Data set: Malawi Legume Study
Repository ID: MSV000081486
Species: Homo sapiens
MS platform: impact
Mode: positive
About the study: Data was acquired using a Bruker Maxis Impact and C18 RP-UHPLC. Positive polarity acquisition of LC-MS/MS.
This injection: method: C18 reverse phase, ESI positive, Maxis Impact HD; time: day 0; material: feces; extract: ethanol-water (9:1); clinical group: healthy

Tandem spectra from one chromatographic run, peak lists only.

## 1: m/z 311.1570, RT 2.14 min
m/z	相対強度 %
97.0453	60
111.9980	63
123.0419	56
161.0900	54
166.1165	52
182.8915	52
195.0183	52
211.1104	52
217.8643	58
218.0185	69
237.0268	54
255.0512	71
274.1528	58
299.0477	100

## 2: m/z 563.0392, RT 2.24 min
m/z	相対強度 %
232.0008	8
271.0354	14
292.0811	5
293.0142	100
294.0135	20
295.0097	16
302.0566	5
311.0229	11
412.4471	4
432.0949	5
466.5161	4
478.1930	4
513.2979	5
560.2863	5

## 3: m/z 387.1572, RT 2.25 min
m/z	相対強度 %
108.0522	11
175.1232	11
237.2444	12
290.0174	12
296.8740	10
297.1380	11
298.1950	11
321.9847	14
345.0026	26
346.1927	11
350.9741	10
360.9670	11
363.0086	14
387.1546	100

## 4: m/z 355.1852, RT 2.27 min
m/z	相対強度 %
81.0348	40
83.0892	36
144.1060	100
146.0730	39
235.0777	53
238.1045	48
255.1011	93
259.1719	44
285.1712	49
290.0099	40
304.1084	36
324.1377	47
327.0666	52
353.1139	38

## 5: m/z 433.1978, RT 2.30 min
m/z	相対強度 %
89.1091	17
98.0616	5
161.0609	5
205.0508	5
222.0685	4
239.0715	4
257.0817	11
289.2144	3
299.0931	15
317.0958	6
321.0367	3
416.1775	4
417.1736	5
433.1997	100

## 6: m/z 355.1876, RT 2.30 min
m/z	相対強度 %
148.0751	5
149.0749	4
190.0722	6
208.1208	4
219.0194	4
233.9094	4
246.0914	5
255.1000	11
256.1029	5
266.1208	4
294.0093	4
346.0210	4
353.1592	5
355.1891	100

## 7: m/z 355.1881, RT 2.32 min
m/z	相対強度 %
128.0676	13
164.0432	8
190.0614	12
212.1252	15
223.0748	8
252.9592	9
255.1028	13
256.0511	9
267.0863	9
285.0669	16
289.1849	9
310.2100	8
339.0502	11
355.1897	100

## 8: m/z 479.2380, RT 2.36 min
m/z	相対強度 %
164.0767	13
181.0862	24
206.1158	15
211.0921	13
214.1608	11
223.1453	18
234.1158	21
251.1405	19
253.1525	13
375.2067	10
404.4684	12
431.2159	24
461.2333	24
479.2410	100

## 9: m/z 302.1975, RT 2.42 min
m/z	相対強度 %
76.0155	6
79.0537	6
87.0967	6
112.0752	12
140.0709	18
184.1344	6
189.0072	6
193.9825	7
195.1259	6
202.1004	6
222.0842	6
253.9657	7
276.0574	6
302.1945	100

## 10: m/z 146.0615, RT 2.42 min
m/z	相対強度 %
80.9930	2
85.9611	3
88.9550	2
99.0308	4
101.0381	2
122.0187	11
124.0147	3
128.0497	11
129.0502	2
140.0317	5
146.0612	100

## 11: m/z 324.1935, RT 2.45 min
m/z	相対強度 %
120.0831	8
135.0907	10
155.0442	10
163.0853	47
170.0419	8
181.0983	100
182.0834	11
236.8793	9
257.1103	9
281.0747	15
295.0498	10
317.1089	9
322.1611	9
324.1977	22

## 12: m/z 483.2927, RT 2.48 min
m/z	相対強度 %
86.0924	6
210.0423	10
225.0279	6
232.1481	6
233.1216	7
251.1273	9
253.1418	100
254.1408	11
305.1225	16
354.8800	8
356.1709	8
357.6610	8
365.1866	7
443.1900	10

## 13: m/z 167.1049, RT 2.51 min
m/z	相対強度 %
82.0123	11
84.9610	100
87.0425	7
102.9698	22
107.0862	7
123.0807	11
124.0773	8
125.9829	17
127.0391	11
129.0274	8
129.9782	11
143.9964	46
162.0057	19
167.1035	47

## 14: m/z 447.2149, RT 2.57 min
m/z	相対強度 %
89.1049	8
163.0392	13
221.0632	8
235.0746	8
271.0996	18
297.0851	16
314.0743	10
357.1049	19
358.0987	11
428.1710	11
430.1812	12
445.1488	8
445.1983	69
447.2151	100

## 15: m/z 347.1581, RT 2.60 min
m/z	相対強度 %
126.0967	9
135.0702	18
197.1002	10
204.0628	26
217.1007	14
223.0784	14
233.0098	11
236.1611	11
237.0963	11
242.0597	12
311.0818	30
312.0994	14
345.1457	23
347.1564	100

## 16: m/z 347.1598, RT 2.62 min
m/z	相対強度 %
99.9900	9
123.0441	13
160.0860	10
190.1211	8
195.0767	8
204.0600	19
205.0685	10
207.0562	8
229.7969	8
265.0888	16
311.0897	16
329.1531	11
345.1577	18
347.1586	100

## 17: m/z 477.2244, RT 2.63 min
m/z	相対強度 %
136.0558	12
153.0536	13
206.1202	34
207.1200	12
216.0541	12
234.1074	13
236.1324	12
332.0820	18
338.2258	12
412.0120	11
418.0401	17
428.4789	12
455.3833	13
477.2225	100

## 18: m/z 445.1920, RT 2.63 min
m/z	相対強度 %
115.9203	6
163.0427	6
181.0499	9
207.0649	5
271.0936	6
297.0756	39
298.0734	6
314.0761	17
357.0965	44
358.1062	11
381.1337	7
428.1788	11
438.8278	5
445.1983	100

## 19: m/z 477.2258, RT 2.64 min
m/z	相対強度 %
116.0703	9
137.0060	10
138.0609	9
205.0531	9
206.1144	40
223.1403	13
224.1536	13
282.9024	10
333.0455	12
381.1512	11
431.2473	12
437.6981	10
475.2053	15
477.2224	100

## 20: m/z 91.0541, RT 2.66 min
m/z	相対強度 %
88.0187	6
91.0538	100

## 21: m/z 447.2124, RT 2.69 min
m/z	相対強度 %
137.0456	7
195.0690	7
206.1225	13
229.0340	10
259.0295	7
271.0996	8
329.0365	7
329.0739	29
347.0621	10
372.1266	7
430.1918	14
444.3463	7
445.2078	6
447.2130	100

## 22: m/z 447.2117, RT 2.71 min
m/z	相対強度 %
148.0755	17
200.0311	8
206.1190	12
221.0559	8
235.1188	8
324.0812	8
328.9849	8
380.0965	8
387.2566	10
426.2066	8
430.1920	10
439.2565	12
445.1954	16
447.2111	100

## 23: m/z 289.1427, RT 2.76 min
m/z	相対強度 %
95.0591	9
123.0445	10
129.0680	12
141.0027	9
184.0629	9
189.1339	13
266.1505	9
272.0563	10
273.1018	10
278.1480	9
284.0657	11
286.1378	11
287.1717	15
289.1412	100

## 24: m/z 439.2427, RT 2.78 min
m/z	相対強度 %
147.0437	100
192.0828	13
194.0508	15
196.0970	16
204.1029	55
221.1362	16
275.1740	13
276.0192	18
292.2030	42
300.0850	12
331.2220	14
367.1512	15
404.7224	13
439.2433	69

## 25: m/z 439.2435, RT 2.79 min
m/z	相対強度 %
146.0350	22
147.0454	100
148.0489	16
204.1038	16
205.1072	18
292.2006	34
293.2047	15
299.0722	19
300.0342	15
349.1283	15
407.1084	15
436.2224	22
437.2257	17
439.2489	38

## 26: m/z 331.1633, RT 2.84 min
m/z	相対強度 %
106.0401	9
121.0292	9
131.0453	8
149.0605	16
194.0721	9
239.0740	13
247.0372	9
248.0800	13
256.0511	9
263.0549	9
265.0826	10
301.1577	12
329.1506	30
331.1662	100

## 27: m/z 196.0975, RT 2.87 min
m/z	相対強度 %
108.0823	22
110.0931	7
122.0587	6
128.1110	7
136.0488	7
136.0797	12
163.0515	7
163.0708	6
165.0531	8
172.0690	7
178.0220	6
193.0571	11
193.0850	6
196.0990	100

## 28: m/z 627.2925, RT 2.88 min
m/z	相対強度 %
149.0618	28
164.0694	20
205.0861	19
206.1151	14
222.1007	14
223.1515	21
234.1153	15
252.1404	14
325.1499	13
534.0858	16
611.2684	23
624.0364	34
624.3045	14
627.2914	100

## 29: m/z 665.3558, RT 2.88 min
m/z	相対強度 %
196.0954	16
206.1179	36
237.0892	15
277.1912	15
294.2188	22
295.2214	18
313.1072	12
325.1858	10
331.1643	18
622.0259	16
647.2139	12
662.3107	14
663.3251	22
665.3597	100

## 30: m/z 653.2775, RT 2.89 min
m/z	相対強度 %
136.0754	9
164.0700	25
182.0825	100
183.0853	21
196.0968	32
206.1193	13
247.0747	9
265.0826	9
266.0932	9
293.0806	9
311.0843	11
325.1788	21
650.3027	22
653.2762	11

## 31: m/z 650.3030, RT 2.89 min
m/z	相対強度 %
126.0917	9
164.0723	38
165.0766	8
180.1031	8
182.0817	66
183.0845	6
196.0972	100
197.0998	8
295.2234	6
307.1642	9
311.0915	7
321.1801	26
322.1886	12
340.0905	6

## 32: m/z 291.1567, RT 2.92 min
m/z	相対強度 %
126.0888	11
146.0607	16
186.1313	11
191.0605	10
201.0967	8
218.0762	11
233.1427	8
244.1041	12
247.0759	25
263.0736	9
265.0887	15
271.1170	12
278.0068	8
291.1568	100

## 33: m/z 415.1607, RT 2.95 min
m/z	相対強度 %
107.0503	3
171.0343	10
179.0422	3
183.0327	6
189.0444	5
210.1177	4
227.0585	17
245.0683	46
246.0756	8
250.1514	3
263.0806	100
264.0814	11
281.0921	4
415.1647	51

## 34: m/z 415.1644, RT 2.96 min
m/z	相対強度 %
142.0831	8
189.0248	6
189.0442	7
227.0589	31
228.0633	6
245.0703	71
246.0743	6
262.0058	5
263.0809	83
264.0852	14
265.0917	5
281.0925	7
373.1004	8
415.1669	100

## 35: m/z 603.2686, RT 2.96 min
m/z	相対強度 %
177.0584	10
178.0578	3
209.0502	10
227.0616	19
245.0696	32
246.0756	4
263.0802	46
373.0896	4
415.0972	6
415.1628	100
416.1694	24
417.1806	3
433.1745	9
434.1792	4

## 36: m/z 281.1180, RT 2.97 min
m/z	相対強度 %
107.0485	16
126.0935	4
133.0668	9
145.0666	4
161.0597	12
187.0780	4
207.0752	3
220.0869	4
239.1100	7
245.0768	4
247.1077	4
263.1076	8
266.0954	3
281.1173	100

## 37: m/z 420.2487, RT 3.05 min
m/z	相対強度 %
168.1039	9
194.1074	13
221.1289	8
259.1447	10
277.1563	20
295.1680	13
331.2076	8
341.0491	8
369.1234	8
373.1464	8
377.0854	13
394.9842	10
418.2515	9
420.2495	100

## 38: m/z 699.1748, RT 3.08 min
m/z	相対強度 %
224.1296	13
249.0393	2
325.0766	8
343.0855	18
349.2147	7
351.0515	4
361.0968	3
369.0658	20
370.0757	6
387.0752	100
388.0783	18
405.0881	7
410.0945	2
699.1760	45

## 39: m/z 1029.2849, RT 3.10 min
m/z	相対強度 %
325.0778	7
343.0865	15
344.0883	3
361.0968	3
369.0656	18
370.0696	5
387.0759	100
388.0810	17
389.0827	3
405.0844	4
699.1743	86
700.1793	34
701.1824	8
702.1773	2

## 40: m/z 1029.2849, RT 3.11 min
m/z	相対強度 %
325.0757	9
343.0855	19
344.0904	3
361.0990	3
369.0653	23
370.0690	3
387.0761	100
388.0778	19
389.0785	5
405.0909	5
699.1738	78
700.1780	33
701.1772	9
1029.2871	2

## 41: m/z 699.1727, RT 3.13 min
m/z	相対強度 %
209.0996	7
226.1072	14
267.0579	6
295.0938	6
325.0807	15
343.0853	28
344.0838	7
361.1711	9
369.0657	24
369.2034	8
370.0704	7
387.0742	100
388.0816	23
699.1761	61

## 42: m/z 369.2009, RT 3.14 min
m/z	相対強度 %
126.0898	4
166.0852	13
180.1049	5
181.0495	10
184.1360	11
208.0513	4
208.0978	63
226.1079	100
227.1103	10
244.1237	9
325.0705	5
351.1896	5
367.2272	7
369.2036	11

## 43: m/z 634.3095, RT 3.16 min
m/z	相対強度 %
201.0576	83
206.1199	33
249.0581	29
256.0658	32
281.0828	36
298.0835	27
298.1118	55
305.1859	31
315.1318	27
323.0936	46
414.1621	28
631.2307	78
632.2195	32
634.3061	100

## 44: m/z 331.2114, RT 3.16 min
m/z	相対強度 %
173.0613	8
179.0892	7
207.0821	11
221.0990	7
225.0933	19
239.1064	13
249.0897	26
267.1043	44
277.0836	9
295.0968	100
296.1028	28
299.0682	7
313.1095	11
331.2099	34

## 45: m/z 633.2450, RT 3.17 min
m/z	相対強度 %
201.0560	16
256.0548	15
281.0818	11
299.0925	10
353.0994	13
354.0027	10
387.0815	10
427.2542	12
448.0974	12
492.1768	11
631.1887	20
631.2345	50
631.2756	15
633.2457	100

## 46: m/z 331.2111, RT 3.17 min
m/z	相対強度 %
173.0609	11
179.0844	14
181.0678	10
207.0804	16
210.0721	15
221.0916	12
225.0928	23
249.0887	13
267.1013	57
268.1051	12
277.0872	18
295.0986	100
296.1025	25
331.2114	32

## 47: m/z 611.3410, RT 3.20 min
m/z	相対強度 %
237.2895	14
299.1407	14
303.1744	15
344.1779	14
345.1824	57
387.0743	16
471.2751	22
471.9615	14
476.1965	16
486.2706	31
548.5997	14
609.2811	19
609.3318	13
611.3469	100

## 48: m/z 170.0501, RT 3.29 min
m/z	相対強度 %
81.9311	8
88.9531	5
91.0523	16
102.0198	5
104.0599	6
105.0706	100
106.0740	3
133.0643	9
147.9862	4
148.0201	4
152.0242	6
153.1014	5
165.9922	4
170.0500	42

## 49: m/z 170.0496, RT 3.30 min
m/z	相対強度 %
85.0626	5
91.0538	10
103.0535	3
105.0496	5
105.0702	100
107.0903	6
110.8794	6
115.9774	4
125.0611	3
144.0475	4
151.0449	4
161.0541	8
165.9965	4
170.0481	43

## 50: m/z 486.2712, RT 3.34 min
m/z	相対強度 %
126.0933	13
225.0410	14
252.0658	12
328.1672	24
329.1761	19
343.1689	17
355.1842	12
361.1843	100
362.1782	14
377.1414	20
453.2539	27
454.2556	21
484.2401	12
486.2715	67

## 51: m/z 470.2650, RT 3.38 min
m/z	相対強度 %
126.0928	6
152.0704	3
156.0737	4
166.0864	3
167.0920	3
268.1389	3
270.1394	3
285.1566	6
303.1806	3
344.1673	4
345.1804	46
346.1866	14
468.3066	16
470.2657	100

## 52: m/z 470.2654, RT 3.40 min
m/z	相対強度 %
124.0806	4
156.0770	9
166.0880	7
213.1435	5
226.1497	4
271.1486	5
272.1541	6
285.1616	8
344.1695	5
345.1801	57
346.1867	17
347.1833	3
468.3040	13
470.2661	100

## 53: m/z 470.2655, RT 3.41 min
m/z	相対強度 %
110.0740	3
126.0925	7
156.0766	9
166.0891	6
194.0840	2
199.1176	2
210.1116	3
271.1488	5
272.1497	5
285.1621	4
345.1816	46
346.1850	21
468.3080	21
470.2645	100

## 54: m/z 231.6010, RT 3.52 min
m/z	相対強度 %
148.0772	21
176.0693	12
183.0714	23
188.0746	15
197.0709	23
204.1631	12
206.0947	24
210.0483	15
216.1621	13
218.0695	19
220.0907	100
223.0907	12
225.0456	13
229.0948	26

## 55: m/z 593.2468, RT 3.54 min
m/z	相対強度 %
150.0786	14
163.0418	14
164.0734	15
237.1607	15
285.1636	16
297.0747	60
314.0754	14
343.1661	100
344.1699	30
357.0588	14
357.0988	71
468.2500	25
591.3221	25
593.2549	75

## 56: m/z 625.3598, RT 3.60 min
m/z	相対強度 %
245.9387	6
247.9348	6
285.1607	7
329.1535	6
343.1658	10
344.1727	23
468.2492	45
469.2547	17
540.0043	7
593.3345	41
594.3354	24
622.0289	100
623.0312	24
625.3613	42

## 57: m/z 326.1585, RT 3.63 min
m/z	相対強度 %
83.0833	23
126.0902	20
151.0529	8
175.0090	7
190.0239	7
193.0701	8
242.0754	7
252.0231	7
261.1187	14
284.2144	6
285.3144	8
295.9072	8
317.1492	7
326.1575	100

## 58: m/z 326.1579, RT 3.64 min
m/z	相対強度 %
83.0874	16
126.0928	6
126.9469	4
129.0554	4
183.1037	5
224.0468	4
253.0817	6
284.9519	5
306.0909	6
316.0401	5
317.1357	6
324.0372	5
324.1236	5
326.1571	100

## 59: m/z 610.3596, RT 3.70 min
m/z	相対強度 %
168.1030	19
258.1649	3
301.1559	3
317.1462	11
325.0785	4
343.0867	10
468.2500	4
486.2596	3
593.3353	5
595.2891	3
607.3076	4
608.3087	3
608.3394	3
610.3619	100

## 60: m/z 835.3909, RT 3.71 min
m/z	相対強度 %
148.0772	8
255.1366	6
325.0724	7
363.1526	8
417.1832	8
424.2033	6
534.2541	7
574.6067	6
599.2371	17
649.1891	7
782.9172	7
799.2240	7
819.2393	7
835.3871	100

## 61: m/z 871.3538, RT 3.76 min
m/z	相対強度 %
224.1297	5
279.0559	5
377.1653	5
532.4136	4
566.1469	4
595.1980	5
623.2645	5
655.2074	5
807.2033	5
855.3168	5
856.3284	5
868.4596	5
869.3282	5
871.3533	100

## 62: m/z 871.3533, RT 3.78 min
m/z	相対強度 %
176.0790	7
177.0557	10
206.0893	6
251.1654	7
487.1862	7
495.6875	10
570.1487	7
596.2220	6
637.2232	6
726.7045	7
771.6804	7
855.2201	8
857.3345	6
871.3537	100

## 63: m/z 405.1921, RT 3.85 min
m/z	相対強度 %
107.0488	9
121.0649	24
149.0594	9
205.0815	8
237.1605	28
240.1122	8
257.1484	9
294.0513	38
331.1658	88
331.6648	12
332.1628	10
353.2442	10
371.2624	20
405.1927	100

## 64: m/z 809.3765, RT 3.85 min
m/z	相対強度 %
263.1366	10
294.0541	100
295.0580	14
337.0737	41
408.1470	17
409.1480	20
425.1687	27
426.1951	17
531.2312	11
551.1813	10
573.2243	32
574.2254	27
775.3443	13
809.3749	68

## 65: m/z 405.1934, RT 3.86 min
m/z	相対強度 %
121.0656	39
147.0431	22
167.0703	24
220.1318	20
237.1592	36
238.0578	23
240.1152	21
287.1102	19
294.0504	41
331.1669	94
331.6620	34
337.0668	35
371.2640	20
405.1960	100

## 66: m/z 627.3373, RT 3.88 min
m/z	相対強度 %
126.0893	36
166.0884	23
184.0947	53
291.1684	54
309.1829	100
310.1826	29
344.1748	23
468.2534	29
593.3240	25
609.3343	38
624.0226	41
624.0695	22
625.3544	67
627.3425	38

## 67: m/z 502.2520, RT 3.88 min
m/z	相対強度 %
121.0664	7
126.0900	7
139.1182	6
152.9823	6
206.1173	6
213.1310	7
234.0756	8
265.1134	6
279.0392	6
294.0938	8
345.1450	100
346.1480	20
474.1253	6
502.2583	11

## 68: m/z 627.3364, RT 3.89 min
m/z	相対強度 %
126.0941	32
166.0891	28
184.0962	45
275.1760	19
291.1719	67
292.1745	22
309.1801	100
310.1848	33
468.2504	30
469.2520	16
593.3335	31
624.0391	30
625.3403	15
627.3405	22

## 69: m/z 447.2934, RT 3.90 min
m/z	相対強度 %
117.0331	12
178.8850	11
180.1010	20
243.0240	12
244.9637	12
255.9044	13
274.0993	12
305.1862	26
320.0988	12
327.0935	11
386.6759	14
390.1743	14
430.2745	14
447.2960	100

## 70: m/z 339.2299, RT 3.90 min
m/z	相対強度 %
122.0926	7
175.0239	8
186.9317	8
213.0874	9
235.0352	8
249.0676	8
255.1088	9
257.1550	9
287.0054	8
288.1966	8
326.1507	17
337.1072	100
337.2671	12
339.2332	12

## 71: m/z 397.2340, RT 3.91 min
m/z	相対強度 %
126.0933	8
138.0551	8
166.0862	20
167.0910	5
180.1018	4
208.0999	48
209.0980	10
226.0616	7
226.1081	100
227.1085	16
254.1404	3
332.0732	3
395.2160	4
397.2390	9

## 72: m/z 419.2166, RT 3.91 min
m/z	相対強度 %
86.0955	7
140.0579	7
149.0169	7
206.0456	32
214.1366	9
225.0315	8
228.0162	8
234.0550	9
236.0921	8
291.1762	7
308.2220	12
417.1860	9
417.2354	10
419.2125	100

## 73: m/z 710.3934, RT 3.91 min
m/z	相対強度 %
293.1311	18
343.0444	12
350.0578	11
373.1631	11
418.2025	11
459.2206	13
460.2219	17
468.2472	15
472.7209	11
519.6699	12
585.3040	21
598.9691	11
669.2498	11
710.3914	100

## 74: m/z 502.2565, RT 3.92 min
m/z	相対強度 %
184.0663	11
186.1128	7
240.1032	7
317.1533	9
331.1775	10
345.1454	100
359.2266	8
402.0926	8
423.0443	8
450.2956	9
458.6625	7
461.1149	7
474.2566	7
476.6573	11

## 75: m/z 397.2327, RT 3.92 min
m/z	相対強度 %
138.0540	7
166.0880	24
167.0913	6
180.1047	10
184.1337	8
208.0983	61
209.0881	6
210.1032	6
226.1069	100
227.1122	25
327.1706	4
373.2007	5
395.2272	6
397.2280	17

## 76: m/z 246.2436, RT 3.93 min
m/z	相対強度 %
82.0215	6
88.0750	11
95.0014	5
124.0255	5
124.0830	4
155.8965	4
158.0787	6
204.1426	6
206.1323	7
209.0472	9
228.1056	5
228.2353	9
234.1312	5
246.2458	100

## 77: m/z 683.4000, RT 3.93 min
m/z	相対強度 %
304.1038	9
358.1502	10
397.1744	9
424.2209	9
439.2278	17
466.2473	17
467.2417	13
512.2769	100
513.2760	57
514.2833	12
579.9836	11
591.3306	19
680.7831	12
683.4062	10

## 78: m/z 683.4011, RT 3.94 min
m/z	相対強度 %
223.0977	8
224.1389	11
263.1422	8
349.4286	10
406.6884	9
437.1744	8
439.2209	13
466.2199	19
467.2467	8
512.2796	100
513.2750	64
591.3047	12
646.2435	8
681.3079	13

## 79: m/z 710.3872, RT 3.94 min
m/z	相対強度 %
189.1041	9
249.1430	11
293.1239	11
311.0861	10
343.0170	9
344.1731	12
460.2243	22
461.2213	15
585.3126	27
589.8526	11
653.7659	11
699.1574	10
708.3748	12
710.3924	100

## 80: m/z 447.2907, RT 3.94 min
m/z	相対強度 %
137.0688	12
141.1303	10
177.0569	10
192.1598	10
266.0600	11
279.2384	13
288.1752	11
375.1365	12
375.2027	10
383.6721	12
389.2111	10
445.1833	14
445.2657	20
447.2963	100

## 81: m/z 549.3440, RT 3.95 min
m/z	相対強度 %
126.0943	3
225.1373	5
226.1475	8
241.1674	4
269.1320	3
271.1465	4
299.1761	55
300.1834	78
301.1877	21
424.2635	5
425.2663	11
426.2756	7
547.3649	7
549.3433	100

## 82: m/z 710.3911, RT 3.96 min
m/z	相対強度 %
137.0583	10
184.0640	11
291.1657	13
386.1846	11
398.1832	11
460.2192	33
461.1166	11
461.2049	13
524.0750	11
567.3026	12
581.0982	11
585.3101	42
586.3003	22
710.3863	100

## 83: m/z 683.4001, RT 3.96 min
m/z	相対強度 %
346.1481	11
393.1766	9
439.2388	9
466.2350	18
467.2510	9
511.6627	9
512.2761	100
512.3561	10
513.2800	36
591.3091	19
617.9260	10
637.3511	8
681.3272	8
683.4083	10

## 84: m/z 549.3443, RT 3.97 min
m/z	相対強度 %
225.1380	3
227.1531	5
240.1657	3
241.1709	4
271.1380	2
285.1598	2
299.1769	52
300.1837	66
301.1883	13
302.1991	2
424.2605	6
425.2675	13
426.2723	5
549.3442	100

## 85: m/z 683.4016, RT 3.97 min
m/z	相対強度 %
302.1344	7
343.1556	7
410.8214	7
411.1393	9
439.2244	12
466.2581	9
468.2894	6
512.2748	100
513.2780	35
514.2740	16
591.3273	12
644.2523	8
681.2866	8
683.4023	9

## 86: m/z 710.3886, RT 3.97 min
m/z	相対強度 %
173.1232	11
293.1875	19
367.1381	11
458.2176	12
460.2274	33
461.2316	20
556.3331	11
560.1495	12
582.2097	13
584.2866	12
585.3068	44
651.1919	15
708.3882	20
710.3907	100

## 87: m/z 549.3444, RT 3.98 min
m/z	相対強度 %
225.1377	2
226.1511	3
227.1572	2
241.1698	4
271.1421	5
285.1638	4
299.1766	40
300.1838	56
301.1892	13
302.1956	2
424.2567	6
425.2682	9
426.2742	4
549.3433	100

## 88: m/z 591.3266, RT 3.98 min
m/z	相対強度 %
122.1013	6
126.0938	6
166.0874	12
211.1269	7
224.1416	7
285.1611	13
299.1326	6
344.1729	14
345.1815	100
346.1874	10
466.2315	13
470.2684	85
471.2704	8
591.3233	12

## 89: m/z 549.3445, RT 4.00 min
m/z	相対強度 %
198.1154	3
225.1404	5
226.1451	4
227.1542	6
241.1705	4
271.1461	3
285.1620	5
299.1761	54
300.1840	81
301.1895	18
424.2624	7
425.2663	10
426.2760	8
549.3444	100

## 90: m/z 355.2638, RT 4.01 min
m/z	相対強度 %
81.0728	11
130.8381	10
133.1016	14
144.0986	11
148.0714	11
159.1191	24
191.9542	10
270.9883	11
287.1215	12
306.1339	15
307.1541	12
319.2422	10
344.6950	10
355.2671	100

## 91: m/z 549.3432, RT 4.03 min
m/z	相対強度 %
225.1413	5
227.1557	3
241.1689	3
271.1474	3
285.1602	4
299.1761	42
300.1833	56
301.1901	27
302.1931	4
424.2585	6
425.2720	10
426.2784	17
427.2753	4
549.3448	100
